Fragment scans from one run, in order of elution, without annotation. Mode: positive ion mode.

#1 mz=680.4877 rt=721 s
data = {504.3238: 408, 526.3452: 458, 584.3774: 401, 676.9557: 497, 677.2105: 999, 677.4078: 850, 677.7090: 530, 677.9556: 450, 678.2042: 424, 678.4451: 872}

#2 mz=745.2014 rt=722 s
data = {117.0948: 540, 438.2903: 557, 447.2925: 483, 467.3097: 664, 496.3297: 577, 679.4578: 504, 725.4933: 896, 725.8289: 999, 726.1694: 806, 737.5000: 509}

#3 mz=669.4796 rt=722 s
data = {226.9526: 232, 665.9550: 503, 666.2040: 736, 666.4523: 999, 666.7082: 494, 666.9485: 529, 667.1975: 483, 667.4430: 482, 667.6946: 315, 667.9524: 122}

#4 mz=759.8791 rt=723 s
data = {117.0962: 725, 402.2606: 822, 409.2701: 837, 438.2886: 999, 460.3015: 969, 467.3104: 702, 489.3178: 936, 496.3295: 850, 505.3384: 654, 737.4983: 719}

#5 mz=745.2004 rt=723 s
data = {117.0956: 669, 389.2536: 781, 409.2689: 814, 438.2900: 718, 447.2931: 667, 467.3083: 813, 496.3298: 840, 525.3491: 689, 725.4971: 999, 725.8339: 812}

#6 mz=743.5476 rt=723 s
data = {117.0956: 749, 438.2914: 888, 467.3130: 897, 496.3304: 807, 525.3499: 869, 679.4630: 723, 725.4974: 820, 725.8339: 755, 737.5000: 848, 740.5052: 999}

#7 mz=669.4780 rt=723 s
data = {226.9533: 234, 482.3177: 110, 526.3406: 127, 665.9533: 604, 666.2059: 888, 666.4557: 999, 666.7018: 411, 666.9514: 296, 667.1964: 264, 667.4502: 275}

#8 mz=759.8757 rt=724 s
data = {117.0963: 752, 375.2381: 764, 431.2821: 999, 438.2896: 897, 460.3037: 891, 489.3236: 838, 496.3308: 951, 518.3436: 899, 679.4608: 887, 737.5053: 839}

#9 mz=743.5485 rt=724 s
data = {117.0960: 731, 409.2716: 773, 438.2914: 997, 447.2941: 917, 467.3128: 999, 496.3369: 779, 505.3364: 865, 679.4644: 844, 737.5027: 898, 740.5028: 744}

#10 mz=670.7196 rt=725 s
data = {99.0866: 654, 117.0957: 794, 417.2654: 645, 446.2900: 708, 468.3011: 600, 475.3078: 762, 482.3123: 999, 496.3253: 591, 504.3311: 884, 667.4482: 756}

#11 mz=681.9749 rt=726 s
data = {99.0839: 893, 117.0945: 965, 133.0918: 999, 175.1382: 745, 424.2735: 813, 446.2880: 908, 525.3542: 733, 591.3943: 825, 621.4074: 865, 679.4595: 782}

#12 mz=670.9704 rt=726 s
data = {359.2216: 326, 388.2531: 345, 417.2679: 521, 439.2836: 325, 446.2855: 328, 555.3654: 342, 562.3722: 367, 591.3947: 361, 667.4361: 422, 669.4337: 999}

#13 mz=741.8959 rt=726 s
data = {380.2498: 548, 409.2704: 773, 438.2916: 791, 447.2962: 603, 467.3113: 999, 496.3310: 753, 505.3383: 591, 525.3540: 544, 679.4624: 521, 737.5035: 692}

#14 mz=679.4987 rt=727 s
data = {117.0974: 629, 447.2918: 545, 467.3147: 518, 475.3078: 479, 659.7021: 531, 676.9688: 481, 677.2198: 926, 677.4105: 999, 677.4615: 657, 677.7122: 531}

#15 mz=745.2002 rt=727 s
data = {117.0961: 583, 409.2696: 678, 438.2907: 764, 447.2931: 612, 467.3118: 999, 496.3333: 709, 505.3358: 565, 525.3535: 704, 679.4630: 653, 737.5025: 691}

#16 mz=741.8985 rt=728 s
data = {117.0959: 686, 409.2690: 742, 438.2899: 853, 447.2945: 786, 467.3113: 999, 496.3331: 968, 505.3356: 663, 525.3545: 634, 679.4631: 660, 737.5052: 735}

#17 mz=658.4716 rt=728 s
data = {117.0964: 456, 226.9555: 441, 409.2668: 357, 438.2910: 398, 447.2943: 404, 655.9396: 669, 656.1829: 979, 656.4404: 999, 656.6917: 425, 656.9457: 437}

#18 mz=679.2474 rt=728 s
data = {117.0968: 372, 133.0914: 425, 175.1356: 393, 431.2843: 382, 438.2886: 413, 519.3394: 367, 659.4475: 454, 676.9645: 460, 677.4072: 999, 677.4594: 532}

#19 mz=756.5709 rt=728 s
data = {117.0966: 817, 402.2627: 792, 431.2832: 895, 438.2920: 999, 460.3022: 845, 467.3097: 813, 489.3230: 930, 496.3321: 819, 518.3452: 799, 737.5015: 825}

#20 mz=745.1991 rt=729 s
data = {389.2537: 578, 409.2698: 928, 438.2899: 999, 447.2944: 755, 467.3116: 957, 496.3295: 723, 525.3524: 632, 621.4193: 599, 679.4593: 696, 737.5024: 731}

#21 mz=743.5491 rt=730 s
data = {409.2682: 787, 438.2893: 812, 447.2934: 835, 467.3103: 999, 496.3313: 892, 505.3352: 684, 525.3543: 770, 563.3773: 721, 679.4580: 796, 737.5045: 793}

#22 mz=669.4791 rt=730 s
data = {117.0951: 289, 158.9663: 177, 226.9551: 293, 569.3739: 238, 665.9598: 516, 666.2072: 894, 666.4594: 999, 666.7100: 595, 666.9608: 324, 667.4507: 200}

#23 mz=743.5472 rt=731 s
data = {409.2691: 768, 438.2908: 997, 447.2927: 911, 467.3108: 838, 496.3324: 770, 505.3363: 777, 563.3770: 751, 621.4187: 776, 679.4613: 760, 737.5034: 999}

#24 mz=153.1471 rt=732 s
data = {95.0660: 513, 110.0887: 513, 111.0971: 573, 125.1130: 999, 136.1023: 872}

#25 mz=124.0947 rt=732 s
data = {79.0591: 46, 83.0655: 306, 84.0675: 50, 106.0715: 54, 107.0662: 94, 121.0937: 131, 122.1009: 294, 124.0917: 999}

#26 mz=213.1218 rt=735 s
data = {131.0666: 147, 133.0741: 135, 146.0874: 177, 171.0852: 168, 173.0990: 999}

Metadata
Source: Mus musculus
MS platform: impact
Study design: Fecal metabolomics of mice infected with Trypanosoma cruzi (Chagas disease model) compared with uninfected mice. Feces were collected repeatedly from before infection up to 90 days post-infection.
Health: healthy
Infection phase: post
Method: LC-MS C18 positive ESI, maXis Impact
Material: feces
Latitude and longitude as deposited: 32.84 N, 117.26 W
Treatment: uninfected control
Extract: 50% methanol
Time: day 7 post-infection
